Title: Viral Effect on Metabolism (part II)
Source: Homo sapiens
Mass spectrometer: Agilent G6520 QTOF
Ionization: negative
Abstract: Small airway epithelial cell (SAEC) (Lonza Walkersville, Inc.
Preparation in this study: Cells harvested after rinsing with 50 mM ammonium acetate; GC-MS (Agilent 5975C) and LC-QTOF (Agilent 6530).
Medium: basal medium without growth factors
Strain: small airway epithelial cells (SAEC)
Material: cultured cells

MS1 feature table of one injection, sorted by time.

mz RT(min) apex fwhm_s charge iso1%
485.267 13.00 1.3e3 7 - -
259.977 13.00 1.2e3 7 - -
475.296 13.01 2.0e3 58 - -
365.232 13.01 1.8e3 36 - -
169.986 13.01 1.4e3 9 - -
261.125 13.01 1.2e3 14 - -
194.006 13.03 1.6e3 8 - -
462.277 13.03 1.6e3 6 - -
156.949 13.03 1.3e3 7 - -
388.131 13.03 1.3e3 6 - -
540.309 13.03 1.2e3 15 - -
275.952 13.03 1.1e3 7 - -
301.067 13.06 2.6e3 10 - -
329.958 13.06 1.9e3 16 - -
395.929 13.06 1.5e3 16 - -
195.041 13.06 1.2e3 10 - -
250.030 13.10 2.7e3 16 - -
225.989 13.10 1.6e3 14 - -
480.980 13.10 1.5e3 17 - -
102.056 13.11 3.9e3 11 - -
222.037 13.11 1.9e3 13 - -
415.011 13.11 1.8e3 12 - -
354.043 13.11 1.3e3 8 - -
266.003 13.11 1.3e3 13 - -
186.003 13.11 1.3e3 11 - -
566.034 13.13 2.1e3 9 - -
209.070 13.13 1.6e3 10 - -
366.059 13.13 1.2e3 12 - -
528.078 13.15 3.6e3 9 1 23
544.051 13.15 3.3e3 9 1 22
204.005 13.15 2.5e3 13 - -
399.035 13.15 2.4e3 13 - -
550.060 13.15 2.2e3 9 - -
390.991 13.15 1.9e3 10 - -
380.100 13.15 1.5e3 14 - -
228.047 13.15 1.4e3 13 - -
606.011 13.15 1.3e3 9 - -
305.939 13.15 1.3e3 15 - -
369.010 13.15 1.2e3 7 - -
582.006 13.15 1.2e3 8 - -
853.117 13.16 2.5e3 10 1 38
313.984 13.16 2.0e3 18 - -
620.333 13.16 1.4e3 13 - -
522.068 13.16 1.4e3 9 - -
506.095 13.16 1.3e3 8 - -
684.082 13.18 1.8e3 14 1 31
578.008 13.18 1.2e3 13 - -
379.955 13.25 1.5e3 17 - -
583.339 13.26 1.3e3 11 - -
345.085 13.26 1.1e3 13 - -
160.061 13.28 3.7e3 11 - -
167.021 13.28 2.1e3 12 - -
182.043 13.28 1.6e3 8 - -
334.143 13.28 1.5e3 8 - -
446.249 13.28 1.3e3 5 - -
445.276 13.28 1.2e3 13 - -
381.183 13.30 1.4e3 29 - -
273.239 13.30 1.2e3 29 - -
165.022 13.30 1.2e3 7 - -
274.053 13.31 2.2e3 93 - -
271.029 13.31 2.1e3 16 - -
669.454 13.31 1.6e3 18 1 43
469.254 13.31 1.3e3 28 - -
529.288 13.31 1.3e3 6 - -
462.278 13.31 1.2e3 11 - -
489.282 13.35 3.3e3 14 - -
228.932 13.35 2.9e3 73 - -
417.270 13.35 2.1e3 102 - -
637.345 13.35 1.4e3 43 - -
460.296 13.36 1.8e3 15 - -
253.067 13.36 1.7e3 23 - -
625.396 13.36 1.2e3 28 - -
430.248 13.36 1.2e3 25 - -
608.381 13.38 1.7e3 22 - -
529.282 13.38 1.3e3 24 - -
277.054 13.38 1.3e3 11 - -
446.257 13.38 1.2e3 24 - -
414.253 13.40 2.2e3 158 - -
499.279 13.40 1.4e3 30 - -
495.274 13.40 1.3e3 16 - -
505.277 13.40 1.2e3 12 - -
556.316 13.40 1.1e3 29 - -
450.312 13.41 1.8e3 16 - -
472.255 13.41 1.7e3 20 - -
334.146 13.41 1.6e3 6 - -
174.957 13.41 1.6e3 15 - -
603.349 13.41 1.3e3 19 - -
388.136 13.43 1.3e3 35 - -
463.287 13.45 2.3e3 33 - -
444.244 13.45 1.4e3 60 - -
592.325 13.45 1.2e3 11 - -
511.286 13.46 1.3e3 11 - -
404.229 13.46 1.2e3 22 - -
489.285 13.48 3.3e3 25 - -
318.147 13.48 1.4e3 47 - -
490.298 13.48 1.2e3 13 - -
195.037 13.50 1.2e3 11 - -
435.285 13.51 2.6e3 17 - -
297.202 13.51 1.6e3 48 - -
497.275 13.51 1.6e3 54 - -
580.962 13.51 1.5e3 11 - -
450.305 13.53 1.4e3 5 - -
263.103 13.55 1.4e3 38 - -
530.965 13.56 3.1e3 10 - -
638.951 13.56 2.7e3 11 - -
275.106 13.56 1.9e3 35 - -
245.112 13.56 1.6e3 12 - -
182.059 13.56 1.3e3 16 - -
242.078 13.56 1.2e3 14 - -
261.128 13.58 1.6e3 90 - -
495.267 13.60 1.6e3 10 - -
96.970 13.60 1.3e3 15 - -
254.027 13.60 1.2e3 21 - -
480.969 13.61 3.1e3 12 - -
501.269 13.61 1.2e3 111 - -
248.055 13.61 1.2e3 11 - -
289.075 13.61 1.2e3 9 - -
588.955 13.63 3.3e3 12 - -
474.278 13.63 1.7e3 21 - -
280.987 13.65 1.7e3 36 - -
583.352 13.65 1.4e3 25 - -
345.092 13.65 1.4e3 14 - -
244.906 13.66 2.5e3 83 - -
180.992 13.66 1.8e3 9 - -
156.953 13.66 1.5e3 34 - -
531.291 13.66 1.2e3 21 - -
490.300 13.68 1.3e3 10 - -
277.057 13.68 1.2e3 10 - -
350.867 13.70 1.2e3 42 - -
538.957 13.73 3.2e3 14 - -
310.878 13.73 2.9e3 66 - -
271.024 13.73 2.2e3 17 - -
516.294 13.73 1.5e3 28 - -
499.288 13.73 1.2e3 17 - -
294.903 13.75 2.2e3 73 - -
474.270 13.75 1.5e3 11 - -
254.023 13.75 1.2e3 9 - -
460.304 13.76 1.8e3 30 - -
365.110 13.76 1.6e3 100 - -
380.977 13.76 1.3e3 21 - -
607.383 13.78 3.7e3 349 - -
430.972 13.78 3.0e3 15 - -
365.228 13.78 2.0e3 26 - -
130.994 13.78 1.3e3 72 - -
624.398 13.80 1.2e3 20 - -
253.071 13.81 1.7e3 18 - -
174.957 13.81 1.6e3 37 - -
511.281 13.81 1.4e3 22 - -
469.255 13.81 1.4e3 115 - -
257.043 13.81 1.2e3 12 - -
260.885 13.81 1.2e3 7 - -
220.065 13.83 2.2e3 142 - -
583.353 13.83 1.5e3 8 - -
174.959 13.83 1.4e3 11 - -
608.384 13.85 1.7e3 58 - -
663.354 13.85 1.6e3 112 1 62
565.319 13.85 1.3e3 27 - -
202.054 13.86 3.6e3 144 - -
304.169 13.86 2.3e3 141 - -
248.054 13.86 1.6e3 24 - -
82.976 13.86 1.2e3 87 - -
489.284 13.90 3.4e3 66 1 43
365.232 13.90 2.0e3 20 - -
180.996 13.91 1.5e3 12 - -
502.254 13.91 1.4e3 39 - -
477.330 13.91 1.3e3 11 - -
446.258 13.93 1.3e3 10 - -
297.099 13.95 1.8e3 12 - -
462.279 13.95 1.5e3 15 - -
430.247 13.96 1.5e3 61 - -
540.309 13.98 1.2e3 61 - -
61.989 14.01 2.1e3 139 - -
583.349 14.01 1.4e3 19 - -
490.290 14.01 1.3e3 12 - -
503.278 14.03 1.9e3 59 - -
637.350 14.03 1.3e3 26 - -
318.068 14.03 1.3e3 11 - -
318.145 14.03 1.2e3 6 - -
255.027 14.05 3.2e3 154 - -
220.888 14.05 2.7e3 83 - -
529.285 14.05 1.3e3 62 - -
502.347 14.05 1.2e3 29 - -
624.404 14.06 1.3e3 19 - -
312.061 14.06 1.3e3 13 - -
271.024 14.10 2.0e3 17 - -
471.264 14.10 1.8e3 138 - -
339.031 14.10 1.7e3 62 - -
503.286 14.10 1.5e3 14 - -
318.148 14.11 1.5e3 97 - -
215.036 14.11 1.5e3 132 - -
565.314 14.11 1.2e3 8 - -
603.348 14.13 1.6e3 279 - -
404.232 14.13 1.5e3 103 - -
511.273 14.15 1.6e3 15 1 54
463.291 14.16 2.3e3 145 - -
460.298 14.16 1.8e3 6 - -
474.272 14.16 1.6e3 13 - -
174.059 14.18 2.8e3 127 - -
271.080 14.18 1.7e3 70 - -
230.994 14.18 1.5e3 5 - -
244.907 14.20 1.7e3 12 - -
350.867 14.20 1.2e3 19 - -
257.045 14.21 1.2e3 123 - -
485.260 14.21 1.2e3 17 - -
397.154 14.21 1.1e3 45 - -
132.997 14.23 2.1e3 133 - -
254.025 14.23 1.2e3 32 - -
347.211 14.25 1.9e3 131 - -
583.342 14.25 1.5e3 11 - -
297.202 14.28 1.7e3 121 - -
180.993 14.28 1.7e3 24 - -
490.296 14.28 1.6e3 30 - -
263.041 14.28 1.5e3 50 - -
514.300 14.30 3.2e3 140 - -
462.280 14.30 1.5e3 11 - -
565.321 14.30 1.2e3 11 - -
463.287 14.31 2.3e3 37 - -
275.105 14.31 1.9e3 36 - -
418.254 14.31 1.8e3 65 - -
472.256 14.31 1.5e3 70 - -
624.405 14.31 1.4e3 42 - -
334.143 14.33 1.7e3 105 - -
609.354 14.35 1.9e3 196 - -
460.304 14.35 1.8e3 41 - -
249.029 14.36 3.9e3 100 - -
339.032 14.36 1.7e3 45 - -
277.054 14.36 1.4e3 26 - -
286.048 14.36 1.3e3 23 - -
291.101 14.38 2.4e3 141 - -
271.028 14.38 2.2e3 9 - -
263.104 14.38 1.5e3 51 - -
446.260 14.38 1.3e3 30 - -
406.247 14.38 1.2e3 103 - -
271.077 14.40 1.5e3 8 - -
499.280 14.40 1.3e3 39 - -
530.306 14.40 1.2e3 9 - -
475.299 14.43 2.3e3 219 - -
476.331 14.45 2.9e3 109 - -
637.349 14.45 1.2e3 13 - -
365.228 14.46 2.1e3 53 1 31
591.335 14.46 2.0e3 185 - -
330.984 14.46 1.8e3 38 - -
286.050 14.46 1.2e3 12 - -
448.268 14.48 2.2e3 90 - -
176.930 14.48 1.2e3 50 - -
423.271 14.51 1.2e3 13 - -
325.017 14.53 1.9e3 6 - -
180.994 14.53 1.4e3 4 - -
497.276 14.55 1.6e3 27 - -
271.027 14.56 2.4e3 36 - -
345.088 14.56 1.5e3 10 - -
540.312 14.56 1.3e3 71 - -
624.399 14.56 1.2e3 11 - -
318.259 14.56 1.2e3 10 - -
254.022 14.58 1.3e3 16 - -
361.186 14.58 1.2e3 8 - -
239.016 14.60 3.8e3 11 - -
474.274 14.60 1.4e3 14 - -
516.295 14.60 1.4e3 39 - -
530.299 14.60 1.3e3 29 - -
369.093 14.60 1.2e3 14 - -
260.998 14.61 1.7e3 10 - -
497.276 14.61 1.5e3 67 - -
420.252 14.61 1.2e3 27 - -
418.252 14.63 1.8e3 49 - -
503.281 14.65 1.7e3 77 - -
280.985 14.65 1.7e3 62 - -
445.280 14.65 1.4e3 32 - -
388.134 14.65 1.2e3 60 - -
592.329 14.66 1.5e3 159 - -
238.085 14.68 1.7e3 15 - -
502.253 14.68 1.4e3 36 - -
143.047 14.70 3.3e3 12 - -
387.996 14.70 3.1e3 16 - -
128.035 14.70 2.9e3 13 - -
679.105 14.70 2.0e3 10 - -
346.030 14.70 1.7e3 12 - -
673.096 14.70 1.7e3 10 - -
262.079 14.70 1.6e3 10 - -
261.123 14.70 1.4e3 11 - -
657.123 14.71 3.9e3 10 1 34
651.114 14.71 1.8e3 11 1 26
351.087 14.71 1.7e3 10 - -
210.085 14.71 1.2e3 10 - -
345.084 14.73 1.7e3 6 - -
260.089 14.73 1.5e3 13 - -
695.078 14.73 1.3e3 10 - -
230.987 14.73 1.3e3 15 - -
262.075 14.75 1.9e3 104 - -
288.066 14.75 1.8e3 15 - -
372.022 14.76 3.8e3 16 1 20
325.020 14.76 2.2e3 139 1 25
253.070 14.76 2.1e3 19 - -
345.031 14.76 1.9e3 9 - -
501.266 14.76 1.3e3 34 - -
430.973 14.78 1.8e3 31 - -
511.286 14.78 1.3e3 30 - -
352.037 14.78 1.2e3 12 - -
228.093 14.80 2.8e3 8 - -
513.283 14.80 1.6e3 62 - -
444.246 14.80 1.4e3 48 - -
271.075 14.80 1.3e3 9 - -
286.047 14.80 1.3e3 36 - -
391.248 14.81 2.0e3 189 - -
430.245 14.81 1.3e3 16 - -
446.261 14.81 1.3e3 21 - -
637.347 14.81 1.2e3 56 - -
435.283 14.83 3.0e3 7 - -
380.976 14.83 2.4e3 32 - -
538.958 14.83 1.8e3 20 - -
277.053 14.83 1.4e3 29 - -
460.299 14.85 1.7e3 22 - -
351.091 14.85 1.7e3 17 - -
330.980 14.86 2.3e3 10 - -
432.264 14.86 2.3e3 103 - -
275.106 14.86 2.0e3 74 - -
505.272 14.86 1.1e3 38 - -
474.279 14.88 1.7e3 32 - -
228.930 14.88 1.4e3 7 - -
445.284 14.90 1.6e3 17 - -
134.973 14.90 1.4e3 20 - -
230.991 14.90 1.4e3 10 - -
529.282 14.90 1.2e3 18 - -
431.242 14.91 1.5e3 14 - -
404.229 14.91 1.3e3 22 - -
488.962 14.93 2.8e3 25 - -
383.035 14.96 3.6e3 10 - -
206.073 14.96 2.8e3 9 - -
413.156 14.96 1.3e3 5 - -
797.397 14.96 1.1e3 10 1 52
407.055 14.98 2.5e3 10 - -
417.265 14.98 1.9e3 19 - -
662.371 14.98 1.3e3 198 - -
209.069 15.01 2.6e3 332 - -
156.952 15.01 1.4e3 7 - -
625.395 15.01 1.2e3 34 - -
489.285 15.03 3.0e3 16 - -
196.995 15.03 2.8e3 134 - -
438.964 15.05 3.6e3 34 - -
330.984 15.05 2.8e3 52 - -
297.025 15.05 2.6e3 10 - -
515.295 15.05 2.0e3 35 - -
156.950 15.05 1.9e3 104 - -
462.275 15.05 1.2e3 6 - -
271.079 15.08 1.9e3 21 - -
472.254 15.08 1.6e3 31 - -
968.000 15.10 2.5e3 18 - -
432.264 15.10 2.4e3 60 - -
957.969 15.10 1.3e3 7 - -
286.103 15.10 1.2e3 9 - -
663.349 15.10 1.2e3 23 - -
1176.234 15.11 3.6e3 6 1 38
435.285 15.11 3.4e3 142 - -
120.037 15.11 3.1e3 254 - -
281.249 15.11 1.4e3 14 - -
624.399 15.11 1.2e3 16 - -
253.217 15.13 1.7e3 20 - -
337.234 15.13 1.7e3 17 - -
608.382 15.13 1.6e3 97 - -
174.957 15.15 2.2e3 123 - -
280.985 15.15 1.9e3 29 - -
419.257 15.15 1.3e3 26 - -
350.044 15.15 1.2e3 9 - -
327.019 15.15 1.1e3 11 - -
360.067 15.16 3.0e3 11 - -
261.125 15.16 1.8e3 24 - -
388.970 15.18 2.1e3 23 - -
351.092 15.18 1.8e3 14 - -
495.271 15.20 1.7e3 127 - -
365.109 15.21 1.4e3 22 - -
249.024 15.23 3.3e3 9 - -
474.273 15.23 1.6e3 7 - -
334.147 15.23 1.2e3 6 - -
446.264 15.23 1.2e3 7 - -
274.053 15.25 1.8e3 42 - -
404.232 15.25 1.5e3 232 - -
499.280 15.25 1.4e3 39 - -
423.274 15.25 1.2e3 45 - -
263.041 15.25 1.2e3 41 - -
436.280 15.25 1.2e3 39 - -
621.356 15.26 1.5e3 160 - -
195.033 15.26 1.3e3 19 - -
565.315 15.26 1.3e3 26 - -
231.097 15.26 1.2e3 11 - -
265.148 15.28 2.6e3 217 - -
230.988 15.28 2.2e3 22 - -
388.136 15.28 1.1e3 19 - -
339.030 15.30 1.6e3 13 - -
445.280 15.30 1.5e3 28 - -
381.183 15.30 1.4e3 97 - -
755.456 15.30 1.4e3 340 - -
338.971 15.30 1.3e3 10 - -
361.187 15.30 1.2e3 28 - -
460.304 15.31 1.6e3 41 - -
235.181 15.31 1.5e3 51 - -
489.285 15.33 2.7e3 57 - -
417.269 15.33 2.0e3 44 - -
351.090 15.33 1.7e3 16 - -
474.280 15.33 1.6e3 54 - -
261.127 15.33 1.5e3 22 - -
